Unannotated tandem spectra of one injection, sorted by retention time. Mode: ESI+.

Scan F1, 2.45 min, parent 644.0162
mass/charge	height
200.016	0.048
290.935	0.048
291.004	0.060
304.159	0.046
371.022	0.061
373.969	0.051
374.926	0.057
422.011	0.046
441.208	0.046
477.997	0.063
522.018	0.054
524.151	0.049
546.229	0.046
548.913	0.049
602.022	0.157
603.020	0.051
641.007	0.215
644.011	1.000

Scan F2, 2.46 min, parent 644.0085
mass/charge	height
148.060	0.055
253.967	0.056
309.959	0.066
323.854	0.051
337.206	0.079
342.211	0.055
377.951	0.064
414.017	0.058
529.856	0.058
535.036	0.056
558.108	0.064
584.516	0.061
602.029	0.114
603.030	0.090
641.003	0.397
641.501	0.092
642.002	0.058
644.010	1.000

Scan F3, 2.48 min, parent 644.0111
mass/charge	height
133.055	0.075
185.948	0.052
282.986	0.073
311.949	0.064
449.118	0.081
502.490	0.071
504.764	0.066
506.604	0.068
526.063	0.064
561.996	0.087
597.252	0.062
599.849	0.060
602.015	0.274
603.009	0.079
622.024	0.106
641.002	0.237
641.515	0.156
644.008	1.000

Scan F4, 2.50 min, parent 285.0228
mass/charge	height
92.054	0.181
108.049	0.127
109.055	0.039
116.972	0.021
130.018	0.055
132.020	0.045
139.010	0.023
141.043	0.022
156.014	1.000
157.015	0.046
179.073	0.023
192.957	0.030
197.126	0.031
246.997	0.022
263.008	0.026
276.012	0.030
283.154	0.026
285.024	0.516

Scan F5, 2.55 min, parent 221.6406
mass/charge	height
91.058	0.033
107.053	1.000
108.042	0.049
108.057	0.043
113.115	0.036
121.067	0.058
134.018	0.046
135.081	0.036
139.105	0.063
147.048	0.035
149.062	0.099
176.025	0.035
184.947	0.049
194.992	0.032
204.994	0.042
205.104	0.049
206.120	0.313
207.119	0.045

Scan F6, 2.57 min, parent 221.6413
mass/charge	height
107.018	0.023
107.053	1.000
108.057	0.080
121.068	0.033
145.067	0.021
149.057	0.047
169.100	0.022
198.008	0.025
206.122	0.242
207.125	0.071
217.076	0.023

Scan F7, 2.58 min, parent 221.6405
mass/charge	height
84.085	0.022
100.079	0.042
105.038	0.022
107.053	1.000
108.054	0.053
121.068	0.096
139.104	0.033
149.052	0.032
150.007	0.026
158.935	0.046
159.015	0.037
173.994	0.028
199.069	0.023
206.092	0.041
206.120	0.525
207.126	0.122

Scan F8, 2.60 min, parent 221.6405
mass/charge	height
100.076	0.074
107.054	1.000
108.058	0.125
119.054	0.059
122.076	0.092
139.113	0.051
149.061	0.071
157.096	0.084
174.090	0.059
176.981	0.079
178.111	0.051
188.153	0.046
195.990	0.092
203.065	0.059
206.119	0.316
207.117	0.153
208.079	0.059
220.130	0.125

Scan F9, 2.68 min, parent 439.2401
mass/charge	height
99.990	0.045
119.054	0.061
147.047	1.000
148.051	0.060
204.104	0.290
205.113	0.055
206.122	0.683
207.125	0.088
223.148	0.075
275.183	0.046
277.190	0.194
292.204	0.327
293.206	0.086
294.220	0.536
295.223	0.113
423.217	0.048
425.234	0.063
439.240	0.162

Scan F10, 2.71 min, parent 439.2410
mass/charge	height
119.055	0.105
147.047	1.000
148.051	0.097
201.055	0.065
204.104	0.532
205.104	0.163
206.122	0.242
221.134	0.180
274.195	0.084
275.177	0.159
277.193	0.063
291.067	0.062
292.203	0.526
293.208	0.145
294.218	0.224
323.092	0.095
422.162	0.071
439.243	0.210

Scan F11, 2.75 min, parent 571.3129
mass/charge	height
130.069	0.076
133.115	0.082
181.053	0.276
206.120	0.552
248.987	0.098
277.195	0.109
360.229	0.218
361.234	0.105
398.041	0.089
400.948	0.073
405.197	0.085
405.247	0.131
425.244	0.167
442.288	0.096
443.276	0.091
554.297	0.096
569.316	0.287
571.312	1.000

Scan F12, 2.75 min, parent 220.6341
mass/charge	height
77.044	0.061
91.056	0.053
101.030	0.067
107.054	0.409
119.034	0.061
119.054	0.275
143.917	0.067
145.035	0.070
147.047	1.000
148.031	0.067
148.051	0.123
150.050	0.059
165.005	0.067
172.116	0.059
204.103	0.241
205.104	0.061
206.122	0.230
215.087	0.091

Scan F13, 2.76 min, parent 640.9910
mass/charge	height
117.035	0.194
121.088	0.164
182.124	0.194
199.063	0.158
214.164	0.170
228.027	0.164
246.067	0.170
275.076	0.170
277.997	0.164
297.000	0.164
394.949	0.170
400.017	0.261
417.426	0.176
549.905	0.303
550.917	0.206
602.024	1.000
603.021	0.479
622.031	0.267

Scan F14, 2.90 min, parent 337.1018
mass/charge	height
76.976	0.462
120.082	1.000
152.069	0.750
168.024	0.596
182.082	0.558
183.984	0.500
188.983	0.558
227.152	0.616
230.116	0.827
250.947	0.558
255.077	1.000
289.108	0.673
293.074	0.462
296.137	0.962
304.020	0.558
331.217	0.712
335.024	0.673
335.112	0.673

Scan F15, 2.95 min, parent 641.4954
mass/charge	height
176.059	0.717
267.937	0.739
297.973	0.587
306.115	0.695
345.024	0.630
375.194	0.587
388.107	0.608
396.909	0.587
421.016	0.652
497.126	0.717
515.039	0.717
522.078	0.652
539.992	0.869
575.660	0.630
578.987	0.913
602.021	1.000
602.971	0.913
622.040	0.739

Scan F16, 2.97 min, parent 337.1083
mass/charge	height
99.993	0.080
120.078	0.100
143.975	0.097
237.037	0.110
241.103	0.080
246.106	0.093
249.992	0.090
255.069	0.113
273.026	0.087
281.900	0.090
291.056	0.083
319.022	0.097
321.059	0.093
328.091	0.087
331.213	0.260
333.221	0.083
335.158	0.080
337.108	1.000

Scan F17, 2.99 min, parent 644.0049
mass/charge	height
130.065	0.084
130.092	0.066
192.879	0.066
244.133	0.075
256.993	0.068
293.000	0.086
455.991	0.072
503.726	0.068
539.158	0.068
550.967	0.063
562.007	0.102
602.029	0.247
612.779	0.068
622.233	0.070
639.988	0.077
641.000	0.088
641.510	0.118
644.012	1.000

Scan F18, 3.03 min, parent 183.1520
mass/charge	height
81.074	0.065
85.071	0.238
97.972	0.089
98.974	0.086
113.967	0.115
122.955	0.084
127.021	0.073
141.965	0.128
156.142	0.893
157.143	0.162
159.016	0.073
159.971	0.204
161.101	0.063
166.083	0.073
170.109	0.081
171.073	0.081
176.074	0.065
183.150	1.000

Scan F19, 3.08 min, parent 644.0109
mass/charge	height
137.060	0.062
181.053	0.091
193.087	0.058
212.100	0.056
227.094	0.060
262.831	0.060
292.040	0.075
522.984	0.056
577.863	0.080
599.102	0.060
602.011	0.075
617.940	0.062
626.762	0.075
637.973	0.058
639.974	0.064
640.997	0.165
641.494	0.216
644.013	1.000

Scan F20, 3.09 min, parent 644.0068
mass/charge	height
269.069	0.059
286.950	0.074
325.094	0.062
330.138	0.076
397.293	0.059
420.164	0.074
425.702	0.068
448.298	0.070
451.072	0.087
454.535	0.081
456.057	0.059
482.129	0.068
516.756	0.083
538.028	0.113
577.106	0.076
602.025	0.146
640.996	0.130
644.011	1.000

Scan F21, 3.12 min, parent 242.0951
mass/charge	height
137.060	0.082
155.205	0.082
163.009	0.082
166.966	0.120
174.055	0.079
179.011	0.155
182.008	0.076
192.084	0.114
211.081	0.070
215.030	0.085
215.115	0.066
221.092	0.095
222.083	0.073
227.069	0.066
229.083	0.123
229.123	0.108
240.051	0.073
242.098	1.000

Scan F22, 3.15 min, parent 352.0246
mass/charge	height
116.007	0.076
136.079	0.063
149.046	0.074
163.042	0.057
169.070	0.072
185.952	0.061
206.125	0.057
215.001	0.063
215.075	0.118
235.130	0.059
262.006	0.059
264.794	0.055
268.749	0.057
271.059	1.000
272.068	0.378
304.923	0.061
350.186	0.063
352.024	0.093

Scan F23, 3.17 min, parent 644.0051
mass/charge	height
194.927	0.048
206.117	0.050
218.080	0.051
241.089	0.055
253.203	0.067
311.955	0.048
443.481	0.048
479.499	0.051
480.029	0.060
494.856	0.046
500.262	0.046
562.826	0.065
580.033	0.055
582.007	0.050
602.019	0.268
640.998	0.197
641.491	0.070
644.010	1.000

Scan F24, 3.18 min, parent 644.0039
mass/charge	height
149.063	0.066
212.941	0.068
232.930	0.064
265.962	0.068
315.141	0.072
451.028	0.066
456.470	0.066
491.542	0.070
499.135	0.064
506.028	0.082
517.407	0.080
521.473	0.070
602.029	0.209
614.795	0.088
641.002	0.291
641.509	0.182
641.998	0.094
644.013	1.000

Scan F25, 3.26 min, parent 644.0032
mass/charge	height
136.079	0.061
177.063	0.056
186.964	0.078
226.085	0.061
311.012	0.067
311.212	0.061
339.215	0.085
403.286	0.061
476.251	0.067
502.382	0.065
556.705	0.059
565.124	0.070
602.022	0.095
641.000	0.239
641.459	0.076
641.496	0.152
642.000	0.087
644.009	1.000

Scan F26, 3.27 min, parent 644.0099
mass/charge	height
85.036	0.055
90.983	0.059
131.983	0.055
225.008	0.063
241.995	0.071
290.012	0.053
352.136	0.055
353.871	0.055
382.270	0.055
437.202	0.065
457.007	0.067
514.464	0.065
540.618	0.053
540.710	0.053
602.032	0.067
641.004	0.168
641.516	0.162
644.007	1.000

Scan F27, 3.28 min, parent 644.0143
mass/charge	height
246.928	0.056
403.007	0.045
431.916	0.051
439.946	0.046
473.906	0.045
477.995	0.049
506.614	0.061
567.253	0.061
578.982	0.048
602.021	0.059
640.957	0.046
640.998	0.275
641.329	0.045
641.502	0.075
642.023	0.045
642.253	0.053
642.297	0.064
644.011	1.000

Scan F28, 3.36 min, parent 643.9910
mass/charge	height
110.072	0.302
203.008	0.386
238.976	0.281
250.915	0.281
274.092	0.333
312.099	0.271
329.962	0.354
368.164	0.271
373.964	0.292
399.283	0.333
410.077	0.281
461.082	0.312
472.770	0.302
487.874	0.302
582.013	0.781
602.031	0.677
641.025	1.000
642.378	0.333

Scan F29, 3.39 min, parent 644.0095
mass/charge	height
201.125	0.045
213.041	0.048
213.092	0.060
324.072	0.042
378.075	0.042
427.837	0.045
461.000	0.045
470.159	0.042
487.048	0.045
491.390	0.057
554.950	0.045
581.813	0.052
602.018	0.094
617.928	0.045
622.044	0.048
640.998	0.178
641.503	0.090
644.011	1.000

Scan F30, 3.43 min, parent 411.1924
mass/charge	height
145.031	0.176
146.033	0.088
147.049	0.632
177.012	0.070
177.059	1.000
178.063	0.106
218.120	0.121
235.147	0.290
236.153	0.108
260.974	0.070
265.157	0.313
266.173	0.065
269.987	0.070
307.074	0.072
393.206	0.088
394.126	0.086
409.224	0.082
411.196	0.744

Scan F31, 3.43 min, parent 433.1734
mass/charge	height
84.964	0.075
140.072	0.069
165.044	0.066
220.168	0.064
223.148	0.069
232.838	0.078
243.940	0.066
311.915	0.094
326.982	0.069
336.943	0.072
344.134	0.078
344.898	0.075
379.299	0.091
403.201	0.152
409.889	0.089
416.159	0.066
419.187	0.066
433.178	1.000

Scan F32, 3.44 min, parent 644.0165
mass/charge	height
145.053	0.075
150.054	0.090
177.061	0.079
231.108	0.062
277.219	0.068
303.951	0.064
449.172	0.064
470.907	0.066
511.986	0.081
520.624	0.070
530.941	0.090
571.040	0.084
601.208	0.068
602.024	0.130
631.006	0.068
641.011	0.346
641.507	0.141
644.011	1.000

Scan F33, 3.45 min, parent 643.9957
mass/charge	height
143.072	0.261
177.059	0.452
247.145	0.348
261.088	0.243
270.117	0.348
309.049	0.296
458.346	0.278
500.002	0.243
513.100	0.261
515.189	0.252
567.945	0.243
602.012	0.556
603.903	0.261
616.356	0.339
620.412	0.269
641.009	1.000
641.741	0.252
642.019	0.348

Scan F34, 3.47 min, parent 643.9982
mass/charge	height
178.063	0.412
217.995	0.500
307.958	0.779
310.940	0.515
368.013	0.588
408.102	0.397
458.484	0.441
478.071	0.471
516.011	0.441
519.164	0.574
531.703	0.515
575.960	0.471
593.923	0.412
602.020	1.000
603.022	0.603
622.031	0.559
641.020	0.603
641.424	0.426

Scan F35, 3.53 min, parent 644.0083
mass/charge	height
156.084	0.051
203.107	0.044
234.072	0.043
250.093	0.040
306.968	0.048
317.909	0.044
351.955	0.040
358.052	0.041
399.059	0.040
461.034	0.041
501.730	0.051
541.466	0.043
542.101	0.057
593.887	0.048
602.032	0.156
622.001	0.048
641.018	0.109
644.015	1.000

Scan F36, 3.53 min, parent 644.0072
mass/charge	height
202.064	0.028
207.167	0.030
229.149	0.036
250.067	0.039
282.038	0.032
287.956	0.036
323.096	0.043
387.107	0.029
394.974	0.032
423.267	0.031
436.163	0.028
584.904	0.036
602.015	0.145
629.333	0.029
629.506	0.040
641.006	0.205
641.509	0.119
644.011	1.000

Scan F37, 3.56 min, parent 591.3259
mass/charge	height
87.069	0.082
111.086	0.066
146.025	0.070
207.073	0.077
223.125	0.077
290.773	0.084
343.111	0.096
343.164	1.000
344.175	0.204
345.171	0.150
442.282	0.096
458.531	0.098
467.235	0.126
513.277	0.068
517.198	0.080
530.659	0.075
589.304	0.185
589.377	0.101

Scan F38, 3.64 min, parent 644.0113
mass/charge	height
164.950	0.093
174.982	0.062
249.986	0.062
275.916	0.060
279.032	0.060
319.237	0.058
379.085	0.066
455.109	0.064
562.016	0.070
567.728	0.060
583.391	0.060
587.465	0.068
602.015	0.200
634.314	0.056
641.002	0.165
641.235	0.103
641.516	0.120
644.012	1.000

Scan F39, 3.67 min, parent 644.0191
mass/charge	height
183.161	0.073
212.931	0.065
223.222	0.098
254.060	0.059
354.953	0.076
390.924	0.061
485.113	0.086
514.774	0.069
573.227	0.065
577.255	0.063
583.580	0.078
584.963	0.069
602.020	0.208
603.286	0.061
622.022	0.096
640.662	0.063
640.998	0.137
644.013	1.000

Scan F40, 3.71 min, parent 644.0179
mass/charge	height
136.924	0.330
208.757	0.340
226.100	0.280
335.112	0.290
374.961	0.310
375.920	0.330
485.176	0.300
485.581	0.300
494.032	0.320
542.398	0.340
559.620	0.330
590.332	0.290
592.032	0.320
602.027	0.900
619.988	0.350
622.028	0.320
641.008	1.000
641.507	0.440

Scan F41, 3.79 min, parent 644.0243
mass/charge	height
86.101	0.078
251.157	0.044
303.161	0.059
367.122	0.128
371.977	0.044
384.095	0.054
423.438	0.047
506.930	0.047
528.181	0.046
534.924	0.047
561.656	0.059
599.465	0.047
602.003	0.056
640.227	0.086
640.999	0.083
641.040	0.047
641.503	0.193
644.016	1.000

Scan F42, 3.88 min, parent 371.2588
mass/charge	height
111.055	0.500
132.971	0.535
139.034	0.638
141.011	0.586
199.146	0.741
202.979	0.672
229.924	0.793
232.994	0.552
247.942	0.776
272.138	0.535
287.064	0.655
292.951	0.517
297.993	0.741
334.157	1.000
339.001	0.689
348.999	0.621
356.269	0.638
371.264	0.776

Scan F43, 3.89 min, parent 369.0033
mass/charge	height
115.959	0.425
117.098	0.384
160.050	0.466
216.122	0.671
226.936	0.575
242.954	0.452
243.943	1.000
297.995	0.507
307.002	0.425
327.977	0.411
329.975	0.438
333.950	0.548
338.749	0.438
339.006	0.863
347.754	0.411
348.346	0.479
349.011	0.671
358.013	0.699

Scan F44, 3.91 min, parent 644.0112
mass/charge	height
107.093	0.061
166.096	0.049
169.102	0.049
220.109	0.055
345.160	0.051
355.060	0.057
406.986	0.043
537.191	0.043
545.880	0.046
571.065	0.054
602.049	0.052
604.386	0.047
623.297	0.046
639.527	0.044
641.003	0.161
641.192	0.051
641.503	0.078
644.014	1.000

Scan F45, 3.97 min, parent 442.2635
mass/charge	height
81.076	0.178
115.065	0.108
131.089	0.080
134.037	0.083
140.075	0.096
145.104	0.089
147.047	0.092
157.099	0.092
192.147	0.080
202.941	0.086
227.127	0.102
355.130	0.092
365.147	0.108
373.074	0.089
377.902	0.089
392.110	0.111
420.478	0.089
442.264	1.000

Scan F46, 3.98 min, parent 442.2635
mass/charge	height
85.033	0.123
87.036	0.092
116.979	0.077
144.001	0.079
148.121	0.077
169.107	0.077
177.054	0.154
205.146	0.097
220.986	0.090
288.964	0.090
315.256	0.090
344.291	0.097
351.089	0.085
365.165	0.077
422.518	0.120
439.659	0.100
440.713	0.090
442.261	1.000

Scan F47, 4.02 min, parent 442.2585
mass/charge	height
77.044	0.109
85.033	0.224
91.058	0.088
117.101	0.109
147.049	0.119
147.078	0.088
149.046	0.122
168.157	0.119
177.054	0.296
219.020	0.112
238.988	0.119
269.058	0.105
278.972	0.099
307.104	0.139
351.075	0.102
352.277	0.116
440.184	0.129
442.263	1.000

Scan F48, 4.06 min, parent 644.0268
mass/charge	height
185.947	0.278
229.020	0.270
441.359	0.478
451.723	0.304
458.072	0.313
497.007	0.287
558.058	0.278
566.690	0.270
571.416	0.391
600.023	0.365
602.025	0.548
603.024	0.287
621.777	0.313
622.030	0.270
640.997	1.000
641.114	0.365
641.324	0.278
641.509	0.452

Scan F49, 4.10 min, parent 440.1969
mass/charge	height
111.083	0.071
144.113	0.068
145.031	0.298
145.100	0.073
153.010	0.081
162.807	0.090
177.058	1.000
187.044	0.068
201.043	0.071
205.026	0.093
224.937	0.088
251.008	0.083
268.266	0.078
291.135	0.125
325.111	0.112
350.108	0.068
356.895	0.086
415.932	0.078

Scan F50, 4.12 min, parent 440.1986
mass/charge	height
117.037	0.094
145.032	0.477
153.017	0.082
157.021	0.077
157.137	0.092
177.059	1.000
178.060	0.150
243.939	0.111
277.015	0.082
285.178	0.085
291.139	0.143
309.078	0.075
325.109	0.153
350.878	0.082
351.096	0.116
379.093	0.085
392.051	0.092
421.036	0.082

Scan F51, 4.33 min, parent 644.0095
mass/charge	height
197.014	0.044
197.044	0.057
222.049	0.064
225.941	0.043
233.076	0.049
253.074	0.069
317.156	0.052
353.103	0.052
354.158	0.043
399.746	0.046
451.067	0.075
539.214	0.051
549.303	0.049
602.007	0.169
603.024	0.049
640.997	0.156
641.393	0.046
644.014	1.000

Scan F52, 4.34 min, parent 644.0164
mass/charge	height
105.034	0.069
107.088	0.072
110.076	0.095
145.038	0.074
245.071	0.110
293.107	0.082
330.044	0.074
352.923	0.074
421.079	0.074
441.004	0.074
459.099	0.072
582.012	0.095
596.219	0.069
602.024	0.169
623.134	0.072
641.009	0.118
641.480	0.092
644.013	1.000

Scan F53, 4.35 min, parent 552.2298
mass/charge	height
132.072	0.073
326.071	0.062
357.285	0.065
395.228	0.310
396.232	0.062
413.212	0.101
413.244	0.228
414.229	0.069
431.249	0.248
432.247	0.131
449.264	0.065
465.252	0.090
493.197	0.168
511.201	0.264
512.200	0.129
529.216	1.000
530.226	0.262
531.280	0.062

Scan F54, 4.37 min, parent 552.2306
mass/charge	height
175.151	0.080
177.058	0.066
273.004	0.064
395.229	0.337
396.219	0.090
413.233	0.459
414.248	0.171
429.231	0.089
431.211	0.066
431.250	0.276
432.249	0.086
478.966	0.069
493.183	0.188
494.191	0.089
511.203	0.366
529.216	1.000
530.220	0.465
531.212	0.095

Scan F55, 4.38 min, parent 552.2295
mass/charge	height
269.111	0.067
270.112	0.053
395.225	0.265
396.230	0.060
413.239	0.561
414.246	0.142
431.243	0.274
432.255	0.068
449.265	0.066
493.192	0.177
494.195	0.060
495.190	0.076
511.208	0.269
512.209	0.185
529.130	0.064
529.217	1.000
530.213	0.401
531.217	0.099

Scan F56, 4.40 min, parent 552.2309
mass/charge	height
243.218	0.033
395.222	0.181
396.229	0.037
413.237	0.307
414.240	0.131
415.244	0.042
431.247	0.159
432.245	0.066
449.252	0.056
493.196	0.224
511.135	0.053
511.203	0.291
512.211	0.093
513.222	0.034
529.216	1.000
530.215	0.327
531.212	0.063
547.227	0.035

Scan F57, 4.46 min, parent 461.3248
mass/charge	height
120.087	0.073
172.050	0.091
175.149	0.085
179.004	0.073
191.111	0.067
234.964	0.094
244.168	0.079
278.068	0.073
280.130	0.073
358.714	0.088
372.144	0.076
375.139	0.079
386.992	0.085
422.150	0.105
427.289	0.082
458.402	0.108
458.811	0.073
461.321	1.000

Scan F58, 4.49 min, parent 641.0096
mass/charge	height
99.991	0.326
147.051	0.265
181.108	0.231
193.985	0.204
241.018	0.190
245.944	0.245
287.036	0.197
300.088	0.245
383.164	0.197
392.060	0.190
449.293	0.204
547.478	0.265
547.672	0.197
574.113	0.190
577.342	0.204
579.007	0.190
602.031	0.245
641.006	1.000

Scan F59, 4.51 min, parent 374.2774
mass/charge	height
119.090	0.051
145.103	0.046
147.120	0.051
159.121	0.064
161.137	0.037
195.141	0.035
199.149	0.053
211.150	0.047
213.165	0.066
239.181	0.075
245.154	0.062
247.170	0.080
261.188	0.053
337.252	0.060
355.263	1.000
356.267	0.277
357.273	0.041
374.277	0.275

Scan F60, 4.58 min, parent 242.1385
mass/charge	height
107.088	0.095
151.047	0.076
155.092	0.086
157.072	0.105
165.081	0.098
170.080	0.140
178.108	0.095
185.136	0.114
188.796	0.114
191.110	0.076
193.040	0.086
203.102	0.124
215.120	0.171
216.036	0.079
216.112	0.083
224.125	1.000
233.131	0.946
242.135	0.568

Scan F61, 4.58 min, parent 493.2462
mass/charge	height
311.160	0.084
318.154	0.089
391.431	0.111
393.208	0.089
411.218	0.404
429.233	0.356
430.229	0.178
431.280	0.092
432.521	0.084
445.229	0.099
447.233	0.282
449.294	0.102
465.250	1.000
466.258	0.423
467.257	0.082
476.238	0.121
483.266	0.312
484.279	0.087

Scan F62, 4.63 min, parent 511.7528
mass/charge	height
124.998	0.074
135.120	0.098
142.027	0.095
161.133	0.072
219.016	0.177
261.031	0.099
279.039	0.212
280.062	0.140
293.021	0.075
335.032	0.153
481.092	0.265
491.250	0.137
491.444	0.078
491.750	0.110
500.245	1.000
500.750	0.731
501.245	0.235
501.749	0.125

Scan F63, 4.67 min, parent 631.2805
mass/charge	height
180.102	0.097
226.229	0.108
226.768	0.113
237.073	0.099
240.043	0.102
254.071	0.129
261.052	0.108
303.169	0.250
329.117	0.196
347.128	0.785
365.133	0.441
366.138	0.177
452.190	0.161
506.223	0.105
521.228	0.116
569.253	0.113
629.256	0.223
631.281	1.000

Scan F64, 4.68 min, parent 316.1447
mass/charge	height
120.085	0.134
124.082	0.200
149.061	0.332
177.048	0.068
178.057	0.210
179.946	0.071
180.104	1.000
181.111	0.163
196.028	0.095
208.116	0.083
222.044	0.163
224.059	0.098
240.053	0.154
242.055	0.115
243.064	0.093
255.171	0.107
258.067	0.193
303.170	0.166

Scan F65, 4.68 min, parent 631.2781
mass/charge	height
141.077	0.116
193.847	0.128
224.064	0.128
303.177	0.164
342.120	0.116
347.128	1.000
348.132	0.131
359.135	0.116
365.136	0.696
366.144	0.188
377.136	0.280
382.116	0.119
400.133	0.122
406.657	0.119
508.223	0.170
509.161	0.143
629.259	0.140
631.282	0.926

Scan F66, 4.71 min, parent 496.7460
mass/charge	height
121.101	0.134
129.055	0.090
142.944	0.178
144.942	0.085
163.114	0.085
192.196	0.093
257.221	0.082
313.283	0.082
451.080	0.134
452.078	0.082
466.709	0.082
476.240	0.112
476.913	0.088
477.748	0.082
481.317	0.101
483.458	0.079
485.243	1.000
485.745	0.375

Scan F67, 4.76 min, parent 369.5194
mass/charge	height
147.118	0.650
150.098	0.667
213.958	0.567
243.928	1.000
246.926	0.650
257.071	0.567
274.140	0.550
287.986	0.517
298.915	0.567
316.820	0.567
327.961	0.567
331.954	0.600
337.737	0.833
338.006	0.550
339.709	0.550
340.013	0.617
355.261	0.800
360.014	0.517

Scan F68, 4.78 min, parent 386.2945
mass/charge	height
95.090	0.074
96.093	0.039
97.071	0.039
99.987	0.045
109.070	0.040
109.106	0.143
145.107	0.067
161.135	0.064
183.180	0.079
196.946	0.040
212.981	0.043
309.209	0.039
319.915	0.047
325.058	0.043
339.015	0.043
340.030	0.074
361.027	0.063
386.291	1.000

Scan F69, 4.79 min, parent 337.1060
mass/charge	height
131.009	0.055
140.114	0.055
166.072	0.084
166.090	0.084
180.104	0.127
187.026	0.061
195.128	0.077
199.064	0.058
209.069	0.053
232.910	0.082
238.985	0.071
279.989	0.071
290.939	0.066
292.052	0.071
296.009	0.084
303.165	0.055
321.315	0.079
337.110	1.000

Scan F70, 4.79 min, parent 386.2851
mass/charge	height
109.103	0.945
110.102	0.945
122.075	0.666
123.124	0.834
124.041	0.778
136.924	0.694
153.084	0.639
164.999	0.639
224.061	0.722
258.183	0.722
265.941	0.639
270.241	1.000
284.148	0.666
331.953	0.778
339.969	0.945
352.015	0.694
373.845	0.722
384.268	0.972

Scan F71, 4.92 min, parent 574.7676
mass/charge	height
127.043	0.252
145.059	0.074
175.151	0.075
203.184	0.068
229.196	0.075
261.029	0.122
279.039	0.321
425.094	0.078
481.089	0.410
499.093	0.068
554.253	0.091
554.761	0.141
555.264	0.081
563.199	0.104
563.264	1.000
563.762	0.363
564.272	0.220
564.769	0.067

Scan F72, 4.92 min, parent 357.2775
mass/charge	height
107.091	0.115
109.107	0.088
116.005	0.071
135.086	0.077
159.123	0.159
167.938	0.088
201.167	0.093
203.184	0.077
229.156	0.085
235.169	0.153
246.031	0.077
247.177	0.104
275.183	0.088
314.170	0.090
321.258	0.156
340.294	0.090
355.258	0.107
357.279	1.000

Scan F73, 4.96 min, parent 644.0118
mass/charge	height
155.083	0.093
180.101	0.093
193.184	0.117
293.003	0.100
354.866	0.096
371.021	0.100
411.228	0.131
467.175	0.103
476.192	0.117
499.221	0.096
540.015	0.107
575.592	0.117
598.937	0.103
602.021	0.107
611.571	0.131
641.505	0.210
642.355	0.127
644.008	1.000

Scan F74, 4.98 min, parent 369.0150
mass/charge	height
117.100	0.566
142.942	0.717
159.019	0.604
170.971	0.604
194.966	0.528
245.942	1.000
246.916	0.812
247.934	0.906
272.053	0.547
288.960	0.642
321.217	0.736
330.155	0.566
337.999	0.604
339.940	0.509
349.006	0.547
351.361	0.604
353.963	0.585
360.017	0.566

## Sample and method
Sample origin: Homo sapiens
Acquired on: impact
Run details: extract: ethanol-water (9:1); clinical group: healthy; time: day 0; method: C18 reverse phase, ESI positive, Maxis Impact HD; material: feces
Project: Malawi Legume Study
Keywords: Stool, metabolomics
